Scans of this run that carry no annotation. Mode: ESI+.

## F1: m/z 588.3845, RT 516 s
strong (>30%): 588.3866 173.1537 117.0909
medium (5-30%): 586.4173 585.9104 585.4230 233.1771 228.2069 227.2008 199.1746 175.1338 115.1138 115.0746 101.0741 99.0796
weak (<5%): 585.3805 582.6810 348.9850 334.2372 291.2218 255.2298 234.1926 200.1311 196.1233 195.1341 191.7983 186.1059 153.1221 145.1257 137.1087 118.0939 117.0525 102.0748 101.0973 81.0316

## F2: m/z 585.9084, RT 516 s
strong (>30%): 585.8998 227.2055 175.1347 117.0916 86.0619
medium (5-30%): 575.9173 572.6813 467.2870 393.1488 359.2795 352.2591 318.2308 296.1949 268.8549 234.1730 233.1747 229.2106 228.2060 205.1178 203.1650 187.1266 173.1550 169.0325 121.0979 115.1084 115.0780 111.0792

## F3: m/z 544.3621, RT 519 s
strong (>30%): 544.3584
medium (5-30%): 542.3779 541.4172 541.3481 438.8004 322.6982 295.1565 273.1846 251.1854 248.1580 244.1666 228.2032 227.2040 175.1464 89.0587
weak (<5%): 541.8902 540.2158 510.4537 496.8351 380.9919 305.0266 284.2854 253.2708 190.1099 187.1239 183.1788 162.0773 81.0299

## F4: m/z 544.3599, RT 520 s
strong (>30%): 544.3616
medium (5-30%): 542.4927 542.3853 541.3788 525.2238 487.3373 468.3299 430.2768 372.2607 347.3740 345.1306 344.7535 327.1929 309.2816 285.8512 244.1674 243.1495 241.1557 228.2024 227.2034 215.1541 211.0376 208.1116 190.0188 186.1215 117.0926 87.0452 81.0334
weak (<5%): 134.1139

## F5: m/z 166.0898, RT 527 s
strong (>30%): 124.0874
medium (5-30%): 137.0713 125.0869 125.0704 108.9148 84.0443
weak (<5%): 126.0282 96.0901 85.0412

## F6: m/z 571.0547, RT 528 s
strong (>30%): 571.0568 569.4052 568.4003 567.9152 508.5738 352.1140 298.2845 273.9821 267.1763 233.1729 229.1112 179.1142 175.1324 165.0864 138.0914 117.0930
medium (5-30%): 569.5520 560.7757 471.2985 447.2884 392.2002 309.2768 283.2823 282.2785 278.2513 255.1495 251.9546 228.2000 211.0461 190.0212 178.1038 101.0971 87.0442

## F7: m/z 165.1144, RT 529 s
strong (>30%): 165.1137 124.0881
medium (5-30%): 159.0661 125.0750 122.0135 109.0466 107.0559 82.0664

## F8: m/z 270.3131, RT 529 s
strong (>30%): 270.3154
medium (5-30%): 254.0953 230.1446 227.1180 207.9404 173.0758 171.0744 115.0751 101.0709

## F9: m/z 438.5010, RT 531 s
strong (>30%): 438.5051 98.9838
medium (5-30%): 269.0366 188.8997 162.9041 116.9937 86.1043
weak (<5%): 436.3350 242.2865 147.0578 99.1161 85.1018

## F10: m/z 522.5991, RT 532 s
strong (>30%): 522.5991
medium (5-30%): 520.5853 520.3749 519.3130 489.4117 483.0210 358.8217 313.3040 308.8326 270.3108 227.2068 199.1687 199.0554 196.0743 190.8961 83.0868
weak (<5%): 216.1494

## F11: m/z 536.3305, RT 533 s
strong (>30%): 282.2797
medium (5-30%): 534.5630 533.3565 510.8734 499.2829 489.3043 478.2952 477.2857 421.2345 409.0365 401.2506 383.1721 315.8925 310.3058 310.1200 309.1021 301.0513 299.3047 283.2816 281.0537 271.0567 270.3177 268.3062 268.1168 267.2670 254.0422 253.0433 234.1233 221.2338 212.0346 198.9106 118.9908 117.0682 101.0744 98.9853 87.0437

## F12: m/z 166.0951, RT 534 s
strong (>30%): 166.0968 124.0879
medium (5-30%): 148.0889 125.0849 107.0568
weak (<5%): 147.0863 123.0907 109.1050 109.0799 85.0431 84.0445

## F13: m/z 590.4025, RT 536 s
strong (>30%): 590.4072 310.3120
medium (5-30%): 588.5602 588.4283 588.2118 587.8609 587.5322 587.4144 571.3495 565.3821 563.3671 545.3691 389.2496 385.7173 352.2462 313.1981 309.3317 296.3378 276.1108 266.2815 190.8996 186.1236 185.1190 117.0900 101.0574 95.0536 83.0371 81.0318

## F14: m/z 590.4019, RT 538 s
strong (>30%): 590.4022
medium (5-30%): 587.8752 587.5457 587.4044 587.3669 384.7299 365.7029 334.3093 322.2055 320.1847 310.3031 309.3189 285.7120 247.8283 233.1750 193.1433 178.1177 173.1155 159.1456 145.1025 133.1026 117.0922 116.0687 101.0618 99.0785 81.0311

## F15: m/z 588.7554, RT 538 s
strong (>30%): 585.4816 585.4018 369.2753 349.2607 329.9764 310.3202 267.1718 255.1618 246.1132 237.2316 234.1766 233.1674 225.1566 215.1423 176.1325 154.0886 153.0664 137.1051 117.0922
medium (5-30%): 586.6323 505.3467 372.2465 284.8036 213.1540 185.1333 99.0831 81.0692

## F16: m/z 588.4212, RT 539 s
strong (>30%): 586.3885 586.2213 586.0466 585.4642 571.5654 569.3909 545.3713 544.5355 475.1805 430.2932 385.7451 371.2321 345.2307 334.2411 310.3083 284.8321 267.1824 250.1629 247.8293 247.1564 234.1891 215.1252 186.1293 185.1351 159.1060 152.1068 133.1019 131.1212 117.0914 81.0347

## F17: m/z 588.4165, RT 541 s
strong (>30%): 588.4100 585.4741 585.4088 568.3049 467.8202 445.2839 366.6899 334.2360 331.2378 315.2172 313.2130 302.2087 247.8265 246.1396 244.1604 244.1180 227.9308 227.2044 186.1253 180.1039 175.1344 151.0981 117.0907 87.0430 81.0327
medium (5-30%): 586.4085 506.3145 284.8154

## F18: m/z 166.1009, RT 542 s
strong (>30%): 124.0873
medium (5-30%): 133.0403 125.0863 109.0943 85.0377
weak (<5%): 149.0897 149.0735 126.0921 123.0777 116.1284 84.0467 83.0597

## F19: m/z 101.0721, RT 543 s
strong (>30%): 101.0716
medium (5-30%): 101.1059 100.0744

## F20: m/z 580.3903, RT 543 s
strong (>30%): 580.3908
medium (5-30%): 578.5217 578.4146 578.3019 577.4166 563.5477 519.4316 513.4106 448.3005 432.3473 381.2880 341.3110 324.2902 301.6964 299.3049 283.2799 282.2821 280.2671 273.1820 271.1069 255.2340 233.1775 227.2034 215.1397 211.0439 186.1223 175.1360 144.0791 117.0925 98.9825 81.0327
weak (<5%): 578.8369

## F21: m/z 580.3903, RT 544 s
strong (>30%): 580.3927
medium (5-30%): 578.4149 577.9310 577.8713 577.4250 569.8943 563.5472 562.5249 560.5148 528.5871 342.2208 324.2856 310.3147 301.0808 295.2263 282.2773 255.2312 246.9072 242.2894 229.1324 227.2008 215.1458 206.8828 200.1306 198.9158 193.1107 175.1361 149.0746 125.0999 116.0813 99.0795 81.0330

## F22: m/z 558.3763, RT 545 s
strong (>30%): 558.3735 125.0883 124.0871
medium (5-30%): 556.3813 556.0221 555.4315 555.3325 525.2847 515.3197 464.2799 457.3439 457.2798 393.2131 343.7807 306.1764 290.2855 283.2544 276.0219 232.0679 227.2070 214.1328 203.1728 137.1367 126.0639 123.0944 117.0843 87.0442

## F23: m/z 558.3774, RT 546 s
strong (>30%): 558.3754 124.0886
medium (5-30%): 556.5250 555.8915 541.2551 539.2666 537.4979 515.3177 515.0986 504.3281 480.7195 465.3555 447.2639 406.0792 399.2240 392.2857 391.2722 371.0898 292.1814 267.1759 256.1268 255.2267 255.1933 203.0443 190.9060 126.0675 125.1103 125.0918 125.0726 123.0908 118.9962 110.0814
weak (<5%): 555.3397 390.7466 221.0365 134.1231

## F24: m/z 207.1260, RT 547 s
strong (>30%): 207.1247 165.1158 148.0906
medium (5-30%): 188.0857 166.1165 165.0886 164.0956 150.0713 140.0246 124.0720 83.0619

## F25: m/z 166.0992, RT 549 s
strong (>30%): 166.0974 124.0877
medium (5-30%): 84.0454 83.0652
weak (<5%): 149.0729 148.0818 131.0840 125.0801 84.9406

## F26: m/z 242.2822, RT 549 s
strong (>30%): 242.2840
weak (<5%): 183.1199 93.0691

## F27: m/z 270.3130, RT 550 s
strong (>30%): 270.3167
medium (5-30%): 214.1240 198.0676 188.0989 111.1152 97.1047
weak (<5%): 217.1022

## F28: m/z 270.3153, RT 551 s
strong (>30%): 270.3127
medium (5-30%): 229.1228 199.1039 193.0866 85.1024
weak (<5%): 166.0273 133.9937

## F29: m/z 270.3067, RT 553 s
strong (>30%): 230.1363 199.0901 195.1072 193.1561 189.1192 162.0367 85.1013 80.9487

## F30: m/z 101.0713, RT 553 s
strong (>30%): 101.0727
medium (5-30%): 100.0783

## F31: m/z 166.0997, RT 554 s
strong (>30%): 166.0983 124.0877
medium (5-30%): 148.0871
weak (<5%): 150.0662 137.0909 137.0684 126.0712 125.1192 125.0860 125.0671 124.0632 123.0849 123.0607 121.0768 121.0492 107.0570 85.0398 83.0625 82.0299

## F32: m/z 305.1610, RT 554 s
strong (>30%): 305.1571
medium (5-30%): 303.1406 303.0100 267.2354 263.1326 234.0977 145.0488 137.0683 113.0640 109.1059

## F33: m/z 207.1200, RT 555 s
strong (>30%): 165.1132
medium (5-30%): 167.0765 166.0970 152.1219 150.0653 149.0922 148.0874 147.0784 124.0882 83.0596

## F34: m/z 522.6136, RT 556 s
strong (>30%): 190.9017
medium (5-30%): 520.9811 520.5637 520.5230 520.3386 519.4438 519.3481 519.1456 504.4704 480.3301 479.1813 361.0713 358.8164 343.8568 270.3156 266.0969 263.2448 256.2701 223.1710 208.9129 192.9059 191.8991 157.1024 139.1132 130.0837

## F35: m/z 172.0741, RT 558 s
strong (>30%): 172.0716 130.0617
medium (5-30%): 131.0668 113.0726

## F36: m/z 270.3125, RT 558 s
strong (>30%): 251.1284 186.9792 167.1420 148.0679 85.1017 85.0355
medium (5-30%): 225.0910 157.1038 131.0488

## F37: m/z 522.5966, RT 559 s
strong (>30%): 522.6016 190.9014
medium (5-30%): 520.9825 520.5460 520.4066 519.5788 519.3843 509.4116 505.4828 503.3012 501.5905 479.3161 469.1931 435.2095 401.3943 400.8362 397.8081 353.9288 311.1682 285.2772 284.8039 270.3128 252.8935 236.2420 236.1404 234.2396 133.0858
weak (<5%): 520.5934 181.1913

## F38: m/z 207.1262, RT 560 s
strong (>30%): 207.1235 165.1146
medium (5-30%): 166.1219 166.0989 165.8352 162.1055 161.0038 150.0669 149.0885 148.0869 126.0526 124.0878
weak (<5%): 163.0186 125.0790

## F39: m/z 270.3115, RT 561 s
strong (>30%): 230.1402 225.0727 214.1463 133.0999 113.1317

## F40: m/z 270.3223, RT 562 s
strong (>30%): 230.1386 213.0857 184.1033 170.0704 152.0070 121.0777 116.0272 95.0877 85.1007

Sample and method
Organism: Homo sapiens
Instrument: maXis impact HD
Study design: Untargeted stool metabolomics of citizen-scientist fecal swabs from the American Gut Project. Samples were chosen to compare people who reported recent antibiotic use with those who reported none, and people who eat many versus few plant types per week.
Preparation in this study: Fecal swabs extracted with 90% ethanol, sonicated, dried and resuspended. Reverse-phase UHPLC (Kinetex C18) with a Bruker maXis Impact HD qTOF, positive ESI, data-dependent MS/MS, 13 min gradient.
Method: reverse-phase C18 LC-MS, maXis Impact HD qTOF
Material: stool (fecal swab)
Extract: 90% ethanol-water
Project: American Gut Phase 1 - Metabolomics
Accession: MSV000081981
